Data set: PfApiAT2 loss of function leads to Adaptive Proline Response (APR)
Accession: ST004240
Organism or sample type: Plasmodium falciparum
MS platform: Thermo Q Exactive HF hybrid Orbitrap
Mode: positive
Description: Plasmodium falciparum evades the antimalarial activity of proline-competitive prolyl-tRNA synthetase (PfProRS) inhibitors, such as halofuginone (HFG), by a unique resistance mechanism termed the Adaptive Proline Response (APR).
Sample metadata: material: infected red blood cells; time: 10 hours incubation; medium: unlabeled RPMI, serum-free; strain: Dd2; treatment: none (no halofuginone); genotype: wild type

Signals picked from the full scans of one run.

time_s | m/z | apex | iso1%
821 | 658.046 | 5.6e5 | -
821 | 799.315 | 4.9e5 | -
821 | 758.448 | 4.1e5 | -
821 | 719.715 | 3.9e5 | -
821 | 759.898 | 3.4e5 | -
821 | 792.259 | 3.4e5 | -
821 | 795.943 | 3.3e5 | -
821 | 753.496 | 3.3e5 | -
821 | 759.298 | 3.1e5 | -
821 | 721.000 | 1.1e6 | -
821 | 720.570 | 5.1e5 | -
821 | 754.950 | 5.0e5 | -
821 | 756.778 | 4.9e5 | -
821 | 793.941 | 4.6e5 | -
821 | 755.799 | 3.9e5 | -
821 | 796.262 | 1.1e6 | -
821 | 765.502 | 6.4e5 | -
821 | 796.735 | 6.2e5 | -
821 | 793.367 | 6.0e5 | -
821 | 793.891 | 4.9e5 | -
821 | 795.050 | 3.2e5 | -
821 | 688.728 | 1.3e6 | -
821 | 794.469 | 1.2e6 | -
821 | 756.947 | 7.0e5 | -
821 | 794.787 | 6.4e5 | -
821 | 687.047 | 3.7e5 | -
822 | 794.519 | 1.1e6 | -
822 | 799.367 | 1.0e6 | -
822 | 757.700 | 9.1e5 | -
822 | 658.479 | 8.4e5 | -
822 | 718.567 | 5.3e5 | -
822 | 796.527 | 5.1e5 | -
822 | 755.597 | 4.9e5 | -
822 | 718.998 | 4.6e5 | -
822 | 795.000 | 4.5e5 | -
822 | 718.524 | 4.3e5 | -
822 | 795.996 | 3.7e5 | -
822 | 795.157 | 3.5e5 | -
822 | 721.477 | 2.5e6 | -
822 | 796.366 | 7.7e5 | -
822 | 796.631 | 7.1e5 | -
822 | 798.472 | 5.1e5 | -
822 | 755.399 | 3.9e5 | -
822 | 753.450 | 3.1e5 | -
822 | 798.314 | 7.1e5 | -
822 | 685.862 | 4.7e5 | -
822 | 796.050 | 4.4e5 | -
822 | 752.198 | 4.4e5 | -
822 | 719.666 | 3.3e5 | -
822 | 719.948 | 2.9e5 | -
822 | 631.210 | 6.8e5 | -
822 | 758.746 | 6.6e5 | 107
822 | 755.297 | 5.2e5 | -
822 | 720.331 | 5.1e5 | 178
822 | 758.547 | 4.6e5 | -
822 | 685.089 | 3.9e5 | -
822 | 756.828 | 3.8e5 | -
822 | 752.146 | 3.7e5 | -
822 | 798.732 | 3.4e5 | -
823 | 718.474 | 7.5e5 | 32
823 | 631.126 | 6.7e5 | -
823 | 765.456 | 5.9e5 | -
823 | 754.296 | 5.6e5 | -
823 | 719.140 | 5.5e5 | -
823 | 795.574 | 5.4e5 | -
823 | 795.419 | 4.8e5 | -
823 | 686.498 | 4.4e5 | -
823 | 755.445 | 4.1e5 | -
823 | 754.598 | 4.0e5 | -
823 | 798.365 | 3.9e5 | -
823 | 728.956 | 3.8e5 | -
823 | 717.613 | 2.9e5 | -
823 | 688.409 | 2.7e6 | 16
823 | 658.740 | 1.4e6 | -
823 | 755.250 | 8.5e5 | -
823 | 688.865 | 8.1e5 | -
823 | 796.313 | 7.7e5 | -
823 | 756.695 | 6.3e5 | -
823 | 729.002 | 5.6e5 | -
823 | 758.400 | 5.3e5 | -
823 | 720.381 | 4.9e5 | -
823 | 755.641 | 4.6e5 | -
823 | 799.262 | 4.6e5 | -
823 | 722.240 | 4.4e5 | -
823 | 722.473 | 4.1e5 | -
823 | 799.099 | 3.9e5 | -
823 | 718.616 | 3.4e5 | 153
823 | 84.143 | 3.1e5 | -
823 | 721.095 | 3.0e6 | -
823 | 658.524 | 1.7e6 | -
823 | 757.600 | 1.7e6 | -
823 | 658.697 | 1.6e6 | -
823 | 658.654 | 1.4e6 | -
823 | 756.398 | 1.0e6 | -
823 | 658.871 | 9.4e5 | -
823 | 794.623 | 8.3e5 | -
823 | 794.892 | 8.3e5 | -
823 | 758.498 | 6.5e5 | -
823 | 718.667 | 6.1e5 | -
823 | 793.782 | 5.8e5 | -
823 | 658.436 | 5.2e5 | -
823 | 719.333 | 4.9e5 | -
823 | 754.845 | 4.9e5 | -
823 | 793.153 | 4.8e5 | -
823 | 798.209 | 4.8e5 | -
823 | 721.714 | 4.7e5 | -
823 | 754.544 | 4.6e5 | -
823 | 754.649 | 4.2e5 | -
823 | 754.197 | 3.8e5 | -
823 | 799.420 | 3.6e5 | -
823 | 753.951 | 3.6e5 | -
823 | 657.912 | 3.4e5 | -
823 | 84.138 | 2.9e5 | -
824 | 794.267 | 1.7e6 | -
824 | 756.591 | 1.3e6 | -
824 | 793.418 | 8.5e5 | -
824 | 688.273 | 7.9e5 | -
824 | 794.052 | 7.1e5 | -
824 | 720.571 | 6.8e5 | -
824 | 658.915 | 5.2e5 | -
824 | 631.252 | 5.1e5 | -
824 | 753.747 | 4.4e5 | -
824 | 687.912 | 4.2e5 | -
824 | 798.524 | 4.2e5 | -
824 | 793.737 | 3.5e5 | -
824 | 759.748 | 3.1e5 | -
824 | 794.681 | 1.1e6 | -
824 | 720.999 | 1.0e6 | -
824 | 631.168 | 9.4e5 | -
824 | 754.396 | 7.9e5 | -
824 | 755.745 | 5.8e5 | -
824 | 793.952 | 5.6e5 | -
824 | 722.667 | 5.2e5 | -
824 | 792.950 | 4.6e5 | -
824 | 797.578 | 9.0e5 | -
824 | 758.349 | 5.0e5 | -
824 | 687.680 | 4.8e5 | -
824 | 755.349 | 4.5e5 | -
824 | 753.395 | 3.8e5 | -
824 | 796.157 | 1.6e6 | -
824 | 657.999 | 4.5e5 | -
824 | 717.806 | 3.5e5 | -
824 | 757.850 | 3.1e5 | -
825 | 794.419 | 1.5e6 | -
825 | 794.786 | 5.0e5 | -
825 | 754.795 | 4.2e5 | -
825 | 794.733 | 9.9e5 | -
825 | 722.197 | 5.9e5 | -
825 | 686.317 | 4.8e5 | -
825 | 720.239 | 3.7e5 | -
825 | 688.545 | 2.6e6 | -
825 | 797.421 | 2.2e6 | -
825 | 721.572 | 2.1e6 | 25
825 | 658.567 | 1.3e6 | -
825 | 755.148 | 1.1e6 | -
825 | 719.191 | 7.7e5 | -
825 | 720.953 | 6.2e5 | -
825 | 791.784 | 5.1e5 | -
825 | 757.751 | 4.9e5 | -
825 | 792.365 | 4.5e5 | -
825 | 751.197 | 3.8e5 | -
825 | 794.216 | 1.2e6 | -
825 | 797.528 | 1.1e6 | -
825 | 688.319 | 1.0e6 | -
825 | 755.301 | 6.2e5 | -
825 | 688.911 | 6.1e5 | -
825 | 721.668 | 5.2e5 | -
825 | 799.474 | 4.5e5 | -
825 | 793.582 | 4.4e5 | -
825 | 751.443 | 3.6e5 | -
825 | 792.100 | 3.4e5 | -
826 | 796.841 | 2.3e6 | -
826 | 796.736 | 9.8e5 | -
826 | 686.544 | 6.5e5 | 38
826 | 793.208 | 6.3e5 | -
826 | 686.590 | 4.6e5 | -
826 | 720.761 | 4.4e5 | -
826 | 686.408 | 4.0e5 | -
826 | 794.519 | 9.5e5 | -
826 | 754.345 | 9.5e5 | -
826 | 796.210 | 8.4e5 | -
826 | 794.835 | 5.8e5 | -
826 | 754.092 | 5.1e5 | 75
826 | 719.858 | 4.9e5 | -
826 | 717.665 | 4.3e5 | -
826 | 739.964 | 3.4e5 | -
826 | 88.560 | 3.0e5 | -
826 | 755.097 | 8.5e5 | -
826 | 754.297 | 7.2e5 | -
826 | 795.368 | 7.0e5 | -
826 | 797.631 | 3.9e5 | -
826 | 790.729 | 3.2e5 | -
826 | 721.048 | 2.1e6 | -
826 | 721.620 | 1.1e6 | -
826 | 755.048 | 8.7e5 | -
826 | 794.946 | 6.8e5 | -
826 | 793.841 | 5.0e5 | -
826 | 759.498 | 4.2e5 | -
826 | 718.379 | 4.0e5 | -
826 | 791.623 | 3.9e5 | -
